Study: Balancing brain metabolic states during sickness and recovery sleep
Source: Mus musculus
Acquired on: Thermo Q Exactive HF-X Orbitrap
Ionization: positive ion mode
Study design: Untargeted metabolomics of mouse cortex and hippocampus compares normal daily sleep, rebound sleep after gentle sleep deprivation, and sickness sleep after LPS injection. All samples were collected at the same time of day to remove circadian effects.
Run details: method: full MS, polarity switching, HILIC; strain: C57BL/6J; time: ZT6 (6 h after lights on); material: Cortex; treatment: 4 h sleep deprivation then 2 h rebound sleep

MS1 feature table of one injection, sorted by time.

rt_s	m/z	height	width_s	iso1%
78	684.4229	3.6e5	8	-
78	534.3184	3.1e5	8	-
78	466.1750	3.0e5	7	-
78	658.4072	2.7e5	7	-
79	504.3080	1.8e6	8	27
79	562.3497	1.7e6	8	29
79	293.1905	1.1e6	10	-
79	546.3548	7.5e5	8	-
79	112.0869	7.1e5	6	-
79	295.1901	6.7e5	7	-
79	449.1483	6.5e5	7	-
79	544.3393	5.8e5	6	-
79	618.3761	4.9e5	9	-
79	299.1615	4.5e5	6	-
79	590.3810	4.1e5	8	-
79	646.1933	3.5e5	4	-
79	660.3864	3.3e5	6	-
79	606.3762	3.3e5	6	-
79	602.3812	3.2e5	7	-
79	343.1984	3.2e5	6	-
79	574.3497	3.1e5	6	-
79	385.3054	2.9e5	4	-
79	319.2264	2.7e5	4	-
79	592.3601	2.6e5	4	-
80	572.3704	5.3e5	8	-
80	623.5028	5.3e5	12	-
80	576.3293	4.3e5	11	-
80	303.2314	3.6e5	8	-
80	518.3237	3.3e5	10	-
80	672.3861	3.3e5	8	-
80	271.2263	3.1e5	6	-
80	239.1275	2.9e5	4	-
80	90.0549	2.7e5	4	-
81	790.5371	4.2e6	7	53
81	752.5586	3.8e6	7	45
81	728.5577	3.8e6	7	42
81	766.5382	3.5e6	8	57
81	740.5214	2.7e6	8	50
81	702.5422	1.7e6	11	48
81	780.5893	6.8e5	6	-
81	286.2008	5.1e5	7	-
81	788.5213	4.4e5	4	-
81	812.5212	3.8e5	4	-
82	79.4952	5.6e6	6	-
82	750.5434	5.5e6	8	44
82	107.0490	4.1e6	9	-
82	178.6148	3.8e6	7	-
82	79.4960	3.2e6	7	-
82	178.6173	3.1e6	6	-
82	724.5267	3.0e6	8	43
82	72.7019	3.0e6	7	-
82	744.5531	2.4e6	8	52
82	712.4523	2.2e6	8	50
82	178.8656	1.7e6	6	-
82	638.3354	1.7e6	7	52
82	455.1805	1.4e6	6	-
82	178.8681	1.4e6	6	-
82	70.9217	1.2e6	7	-
82	698.4985	1.2e6	7	-
82	601.3108	1.0e6	8	-
82	718.5369	1.0e6	9	53
82	680.4795	1.0e6	7	-
82	159.3262	1.0e6	8	-
82	79.6067	9.8e5	6	-
82	72.8134	9.3e5	6	-
82	219.1739	8.6e5	23	-
82	258.1156	8.1e5	9	-
82	163.5829	7.8e5	6	-
82	610.3345	7.8e5	7	-
82	70.9223	7.7e5	6	-
82	726.5427	6.9e5	8	-
82	756.5886	6.7e5	6	-
82	429.0882	6.4e5	12	-
82	836.5216	6.1e5	4	-
82	118.2961	5.6e5	4	-
82	72.8141	5.4e5	4	-
82	118.2974	5.0e5	4	-
82	674.4009	4.9e5	4	-
82	628.1949	4.3e5	6	-
83	70.8102	4.0e6	7	-
83	621.3098	3.9e6	6	38
83	663.4526	3.5e6	7	56
83	363.1908	3.5e6	7	25
83	490.4011	3.1e6	10	35
83	259.1689	3.0e6	9	-
83	581.2420	2.5e6	7	48
83	70.8108	2.4e6	7	-
83	462.1459	2.4e6	8	40
83	531.2736	2.3e6	8	41
83	610.1832	1.9e6	8	56
83	72.7026	1.8e6	7	-
83	371.1007	1.6e6	11	-
83	141.0657	1.5e6	7	-
83	548.3001	1.5e6	6	-
83	678.3309	1.4e6	8	-
83	159.3242	1.3e6	7	-
83	657.3738	1.3e6	8	-
83	746.4573	1.1e6	10	-
83	740.3677	9.8e5	6	45
83	163.5807	9.6e5	7	-
83	458.4196	9.0e5	11	-
83	205.1221	8.7e5	13	-
83	796.5839	7.9e5	19	-
83	468.4407	7.8e5	6	-
83	355.0694	7.0e5	4	-
83	219.1701	6.6e5	10	-
83	641.3784	6.2e5	6	-
83	728.4471	5.2e5	6	-
83	503.1070	5.1e5	6	-
83	177.0868	5.1e5	7	-
83	159.5751	4.2e5	4	-
85	920.5914	2.9e6	10	-
85	742.6351	1.8e6	22	-
85	597.5562	1.0e6	6	-
85	922.5983	6.0e5	4	-
86	284.3022	5.5e6	25	-
86	381.2970	4.1e6	19	-
86	267.2677	3.9e6	6	-
86	360.3183	3.6e6	4	-
86	98.9841	2.6e6	23	-
86	445.1195	2.0e6	10	32
86	878.5678	1.3e6	13	-
86	525.1792	9.9e5	7	-
86	133.0633	8.7e5	11	-
86	121.1010	5.7e5	8	-
86	728.4837	5.6e5	7	-
87	399.2500	5.0e6	10	21
87	780.5522	1.9e6	13	59
87	854.5683	1.8e6	10	40
87	440.4089	1.7e6	10	30
87	532.3838	1.6e6	10	-
87	576.4098	1.6e6	11	-
87	89.6171	1.5e6	12	-
87	223.0634	1.5e6	11	-
87	209.1534	1.3e6	11	-
87	468.3445	1.1e6	13	-
87	708.4877	1.1e6	11	-
87	747.5718	1.0e6	10	-
87	297.0818	9.8e5	8	-
87	396.3103	8.9e5	10	-
87	838.6303	8.2e5	16	-
87	190.3947	8.0e5	17	-
87	415.3410	7.5e5	18	-
87	628.1822	7.1e5	14	-
87	570.2818	6.8e5	11	-
87	201.6424	5.9e5	4	-
87	90.0650	5.5e5	12	-
87	384.7713	5.5e5	8	-
87	752.5147	4.6e5	7	-
88	84.5086	3.4e6	14	-
88	390.3207	2.7e6	17	26
88	84.6192	2.4e6	13	-
88	746.6045	2.4e6	14	49
88	373.2942	1.9e6	7	-
88	620.4358	1.8e6	8	42
88	190.1437	1.7e6	19	-
88	488.3575	1.6e6	9	-
88	86.9504	1.6e6	11	-
88	420.2525	1.5e6	11	-
88	190.1465	1.3e6	17	-
88	84.6200	1.3e6	12	-
88	444.4403	1.2e6	12	-
88	774.5998	1.1e6	12	-
88	86.9513	9.2e5	12	-
88	430.3884	8.3e5	9	-
88	89.6180	7.7e5	11	-
88	125.0960	7.5e5	25	-
88	173.1324	6.3e5	18	-
88	87.0619	6.2e5	11	-
88	190.3972	6.2e5	18	-
88	208.1693	6.1e5	8	-
88	201.6400	5.5e5	8	-
88	89.8411	4.5e5	6	-
89	415.1928	3.1e6	9	-
89	415.2249	2.5e6	9	-
89	133.0647	2.4e6	19	-
89	415.2778	2.1e6	19	-
89	357.2993	1.9e6	17	-
89	804.5525	1.4e6	13	60
89	743.6388	1.1e6	12	-
89	140.0106	1.0e6	22	-
89	444.3311	9.8e5	8	-
89	115.0541	8.6e5	17	-
89	238.9736	6.5e5	23	-
89	195.6400	6.5e5	16	-
89	85.1262	5.1e5	12	-
90	118.0650	2.4e6	21	-
90	345.2742	2.0e6	13	-
90	746.5681	1.7e6	18	-
90	921.5949	1.4e6	13	-
90	103.0541	1.3e6	17	-
90	432.1625	1.1e6	16	-
90	379.2836	1.1e6	14	-
90	344.2215	1.1e6	11	-
90	129.0544	9.8e5	8	-
90	814.6301	9.0e5	14	79
90	879.5708	8.9e5	16	-
90	123.1167	8.8e5	30	-
90	163.0752	7.6e5	23	-
90	400.3049	6.7e5	9	-
90	760.7520	6.6e5	19	-
90	135.1167	6.4e5	16	-
90	89.7286	5.9e5	10	-
90	768.5885	5.3e5	9	-
91	301.3209	5.6e6	12	17
91	109.1011	2.7e6	23	-
91	381.2015	2.6e6	12	29
91	313.2733	2.6e6	20	-
91	331.2838	2.1e6	6	-
91	642.6020	1.7e6	21	41
91	348.3102	1.4e6	17	-
91	104.0519	1.2e6	14	-
91	81.0698	1.2e6	17	-
91	285.3059	1.0e6	9	-
91	830.5677	9.6e5	12	-
91	268.2714	9.3e5	10	-
91	83.0490	8.9e5	20	-
91	277.1067	8.1e5	13	-
91	339.3445	7.3e5	10	-
91	393.2511	7.1e5	13	-
91	108.3086	6.8e5	16	-
91	85.0283	4.9e5	17	-
92	103.8011	4.6e6	17	-
92	270.2787	3.7e6	18	-
92	103.8022	3.5e6	18	-
92	397.2003	3.3e6	18	22
92	295.1171	3.0e6	18	21
92	105.0698	2.9e6	19	-
92	243.1827	2.7e6	12	-
92	387.1924	2.5e6	16	22
92	706.5371	2.2e6	21	65
92	71.3231	2.1e6	20	-
92	108.0589	1.8e6	18	-
92	117.0697	1.8e6	14	-
92	316.2842	1.7e6	17	-
92	71.3237	1.7e6	19	-
92	565.5659	1.6e6	23	-
92	312.2527	1.6e6	13	-
92	153.0909	1.5e6	18	-
92	404.2061	1.5e6	10	-
92	263.2365	1.4e6	17	-
92	285.2882	1.4e6	17	-
92	263.1274	1.2e6	21	-
92	254.2475	1.2e6	14	-
92	265.2522	1.2e6	18	-
92	104.0530	9.4e5	18	-
92	221.1170	9.2e5	19	-
92	285.6934	9.2e5	17	-
92	170.1538	8.7e5	15	-
92	72.0431	8.6e5	13	-
92	145.1011	8.4e5	11	-
92	440.2108	8.4e5	19	-
92	133.1011	8.3e5	8	-
92	344.3266	8.1e5	19	-
92	282.9055	7.4e5	20	-
92	121.0283	7.0e5	12	-
92	744.5889	6.7e5	9	-
92	108.3096	6.6e5	13	-
92	72.0439	5.9e5	11	-
92	173.0960	5.6e5	12	-
92	331.1859	4.4e5	9	-
93	226.1799	4.0e6	21	-
93	250.1799	3.3e6	16	18
93	300.2894	2.4e6	22	28
93	108.0577	2.4e6	18	-
93	441.2072	2.3e6	20	40
93	228.2319	2.3e6	11	-
93	846.4408	2.0e6	12	53
93	299.2575	1.5e6	14	-
93	170.1174	1.4e6	13	-
93	622.4067	1.3e6	10	-
93	236.1125	1.3e6	12	-
93	104.0619	1.2e6	19	-
93	253.2523	1.2e6	13	-
93	511.5190	1.1e6	9	-
93	149.0596	1.1e6	30	-
93	316.2115	1.0e6	13	-
93	401.3411	9.7e5	13	-
93	188.1279	9.7e5	10	-
93	226.2163	9.2e5	10	-
93	518.2741	9.2e5	28	-
93	327.3274	9.0e5	21	-
93	484.2301	9.0e5	13	-
93	299.1484	8.7e5	14	-
93	294.2425	7.3e5	12	-
93	132.0807	6.9e5	17	-
93	798.5310	6.9e5	17	-
93	314.2684	6.7e5	13	-
93	141.8937	6.5e5	18	-
93	199.1690	6.5e5	84	-
93	752.5574	5.6e5	10	-
93	193.1585	5.5e5	10	-
95	284.2545	5.4e6	23	21
95	260.1854	2.6e6	16	-
95	296.2580	2.3e6	18	-
95	270.2425	1.7e6	10	-
95	458.2337	1.5e6	19	-
95	387.1797	1.5e6	12	-
95	198.1851	1.5e6	19	-
95	98.0712	1.3e6	9	-
95	280.2634	1.1e6	17	-
95	650.4379	7.4e5	13	-
95	93.0698	5.7e5	14	-
95	245.1856	5.2e5	7	-
95	171.1013	3.9e5	7	-
96	731.6057	4.8e6	19	54
96	297.2897	3.1e6	18	-
96	284.3297	2.9e6	10	-
96	244.1905	2.5e6	10	-
96	312.3255	2.5e6	23	-
96	200.2007	2.4e6	9	-
96	95.0854	1.8e6	27	-
96	432.1667	1.2e6	17	-
96	284.3146	1.2e6	6	-
96	242.2475	1.1e6	10	-
96	608.3912	1.0e6	17	-
96	276.2319	1.0e6	17	-
96	95.0490	9.2e5	23	-
96	287.3040	8.6e5	17	-
96	121.1011	8.1e5	9	-
96	119.0749	8.1e5	17	-
96	703.5734	7.8e5	19	-
96	163.1480	7.7e5	10	-
96	159.0650	6.1e5	16	-
96	165.0909	5.8e5	13	-
96	141.8952	5.8e5	13	-
96	267.1222	5.5e5	10	-
97	230.2112	3.6e6	12	18
97	432.2558	1.2e6	11	-
97	242.2112	1.2e6	13	-
97	212.2006	1.0e6	7	-
97	211.1690	8.0e5	11	-
97	279.2315	8.0e5	19	-
97	111.0803	7.2e5	23	-
97	209.1170	6.9e5	13	-
97	332.2790	6.4e5	11	-
97	375.3098	6.2e5	10	-
97	566.5693	6.1e5	11	-
97	284.2225	5.1e5	17	-
97	175.1480	5.0e5	12	-
98	188.1644	4.2e6	10	-
98	214.1799	1.7e6	11	-
98	473.2638	1.1e6	16	-
98	292.1749	1.0e6	13	-
98	339.3447	9.2e5	9	-
98	109.0647	8.2e5	20	-
98	636.3862	7.0e5	12	-
98	306.2061	6.9e5	11	-
98	502.2798	6.7e5	12	-
98	191.1429	6.5e5	19	-
98	744.5524	6.4e5	10	-
99	415.2293	1.6e6	10	-
99	216.0688	1.3e6	7	-
99	200.1643	1.2e6	13	-
99	97.0647	1.0e6	21	-
99	284.3220	1.0e6	15	-
99	530.3233	9.4e5	16	-
99	714.6040	9.3e5	19	-
99	274.2008	7.4e5	11	-
99	298.2929	6.7e5	12	-
99	151.1116	6.6e5	11	-
99	400.1277	5.2e5	8	-
99	260.1489	4.9e5	11	-
100	464.3130	3.2e6	15	36
100	502.2918	3.1e6	12	32
100	482.3233	2.2e6	15	29
100	594.3756	1.4e6	13	52
100	210.1252	8.4e5	6	-
100	137.0960	6.4e5	21	-
100	476.3058	6.1e5	6	-
100	136.1120	6.1e5	10	-
100	304.2115	4.5e5	12	-
101	480.3076	3.6e6	13	28
101	448.3413	1.3e6	9	-
101	123.0803	1.3e6	19	-
101	169.0858	1.1e6	18	-
101	388.2533	9.8e5	9	-
101	111.0439	8.6e5	18	-
101	229.1432	8.0e5	15	-
101	212.1642	7.6e5	13	-
101	464.3855	6.7e5	12	-
101	249.1484	6.0e5	15	-
101	193.1222	5.6e5	17	-
102	580.3600	2.1e6	13	-
102	550.3857	1.8e6	10	41
102	438.2973	1.6e6	10	-
102	432.2794	1.2e6	8	-
102	574.2322	1.1e6	4	-
102	260.2218	9.5e5	11	-
102	230.1396	6.2e5	16	-
102	139.1116	5.7e5	16	-
102	157.1415	5.3e5	9	-
102	265.1430	4.3e5	8	-
102	179.1065	3.9e5	10	-
103	220.1095	3.9e6	7	-
103	360.0601	2.2e6	8	-
103	428.3728	1.5e6	12	30
103	186.1487	1.3e6	11	-
103	253.1544	9.4e5	11	-
103	278.1596	8.4e5	7	-
